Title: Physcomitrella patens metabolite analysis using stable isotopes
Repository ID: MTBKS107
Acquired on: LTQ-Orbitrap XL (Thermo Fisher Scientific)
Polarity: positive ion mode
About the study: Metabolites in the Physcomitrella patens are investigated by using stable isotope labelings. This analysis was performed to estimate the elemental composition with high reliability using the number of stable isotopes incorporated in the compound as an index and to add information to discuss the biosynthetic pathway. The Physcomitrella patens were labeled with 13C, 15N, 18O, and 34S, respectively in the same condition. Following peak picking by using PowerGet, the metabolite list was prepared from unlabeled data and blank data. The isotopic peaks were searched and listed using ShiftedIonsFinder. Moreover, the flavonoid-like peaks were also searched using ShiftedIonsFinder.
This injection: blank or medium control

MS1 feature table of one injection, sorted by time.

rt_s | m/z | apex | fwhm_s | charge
2869 | 330.191 | 5.3e3 | 20 | -
2869 | 366.212 | 4.0e3 | 13 | -
2871 | 412.342 | 7.3e3 | 52 | -
2871 | 398.327 | 6.9e3 | 33 | -
2871 | 367.284 | 6.2e3 | 15 | -
2871 | 360.311 | 5.7e3 | 25 | -
2871 | 720.417 | 5.7e3 | 15 | -
2871 | 362.254 | 5.5e3 | 41 | -
2871 | 537.310 | 5.1e3 | 23 | -
2874 | 716.458 | 6.1e3 | 18 | -
2874 | 197.117 | 6.1e3 | 32 | -
2874 | 610.343 | 5.3e3 | 28 | -
2874 | 426.358 | 5.3e3 | 23 | -
2874 | 618.458 | 4.9e3 | 21 | -
2874 | 668.176 | 4.9e3 | 15 | -
2874 | 405.268 | 4.0e3 | 28 | -
2876 | 676.463 | 5.3e3 | 31 | -
2876 | 324.202 | 5.1e3 | 69 | -
2879 | 313.274 | 7.2e3 | 16 | -
2879 | 213.149 | 5.6e3 | 26 | -
2879 | 241.074 | 4.8e3 | 26 | -
2881 | 787.582 | 7.7e3 | 72 | -
2881 | 722.505 | 6.1e3 | 23 | -
2881 | 658.223 | 4.2e3 | 18 | -
2881 | 388.306 | 4.2e3 | 16 | -
2884 | 676.391 | 5.3e3 | 36 | -
2884 | 644.401 | 5.1e3 | 37 | -
2887 | 476.301 | 1.2e4 | 82 | -
2887 | 690.443 | 6.4e3 | 58 | -
2887 | 718.437 | 5.8e3 | 47 | -
2887 | 384.347 | 5.3e3 | 24 | -
2887 | 704.495 | 4.8e3 | 21 | -
2889 | 648.432 | 6.4e3 | 50 | -
2889 | 215.128 | 5.9e3 | 73 | -
2889 | 526.375 | 4.8e3 | 21 | -
2889 | 666.406 | 4.3e3 | 26 | -
2892 | 493.327 | 1.2e4 | 75 | -
2892 | 678.479 | 7.4e3 | 34 | -
2892 | 235.181 | 7.0e3 | 11 | -
2892 | 545.351 | 5.7e3 | 18 | -
2892 | 634.344 | 5.6e3 | 18 | -
2892 | 672.433 | 5.1e3 | 11 | -
2892 | 421.263 | 4.8e3 | 34 | -
2895 | 341.196 | 6.1e3 | 84 | -
2895 | 526.322 | 5.1e3 | 24 | -
2895 | 311.185 | 4.8e3 | 21 | -
2897 | 280.264 | 9.2e3 | 11 | -
2897 | 574.323 | 8.1e3 | 159 | -
2897 | 668.176 | 5.5e3 | 26 | -
2897 | 412.254 | 4.4e3 | 34 | -
2900 | 500.358 | 1.2e4 | 498 | -
2900 | 588.338 | 8.9e3 | 554 | -
2900 | 676.427 | 8.6e3 | 507 | -
2900 | 660.396 | 7.1e3 | 78 | -
2900 | 632.437 | 7.0e3 | 13 | -
2900 | 658.489 | 5.9e3 | 50 | -
2900 | 610.343 | 5.7e3 | 21 | -
2900 | 346.186 | 5.5e3 | 18 | -
2900 | 540.302 | 5.3e3 | 64 | -
2900 | 484.312 | 5.3e3 | 24 | -
2900 | 704.459 | 5.2e3 | 34 | -
2900 | 426.234 | 5.2e3 | 13 | -
2900 | 612.168 | 5.1e3 | 16 | -
2900 | 686.447 | 5.1e3 | 29 | -
2900 | 188.619 | 4.6e3 | 16 | -
2900 | 788.586 | 4.5e3 | 24 | -
2903 | 318.228 | 5.1e3 | 34 | -
2905 | 470.384 | 1.1e4 | 52 | -
2905 | 634.453 | 7.5e3 | 39 | -
2905 | 646.416 | 7.2e3 | 370 | -
2905 | 476.358 | 6.9e3 | 37 | -
2905 | 325.256 | 4.6e3 | 18 | -
2908 | 578.317 | 1.1e4 | 148 | -
2908 | 618.348 | 7.8e3 | 120 | -
2908 | 376.197 | 7.4e3 | 31 | -
2908 | 139.075 | 5.8e3 | 52 | -
2908 | 672.432 | 5.6e3 | 29 | -
2908 | 442.265 | 5.1e3 | 44 | -
2908 | 239.164 | 4.9e3 | 16 | -
2908 | 716.494 | 4.8e3 | 21 | -
2908 | 470.260 | 4.5e3 | 29 | -
2908 | 702.479 | 4.5e3 | 13 | -
2913 | 653.536 | 8.2e3 | 294 | -
2913 | 364.197 | 6.5e3 | 65 | -
2913 | 295.190 | 5.7e3 | 21 | -
2913 | 732.453 | 5.5e3 | 31 | -
2916 | 198.355 | 9.9e3 | 42 | -
2916 | 506.260 | 7.3e3 | 32 | -
2916 | 702.443 | 7.0e3 | 26 | -
2916 | 430.353 | 6.7e3 | 245 | -
2916 | 638.375 | 6.6e3 | 42 | -
2916 | 853.248 | 6.1e3 | 13 | -
2916 | 423.383 | 5.3e3 | 34 | -
2916 | 644.510 | 5.3e3 | 42 | -
2916 | 540.426 | 5.0e3 | 21 | -
2916 | 330.191 | 4.9e3 | 26 | -
2916 | 266.233 | 4.7e3 | 39 | -
2916 | 666.406 | 4.4e3 | 31 | -
2918 | 414.358 | 1.1e4 | 26 | -
2918 | 660.468 | 6.9e3 | 65 | -
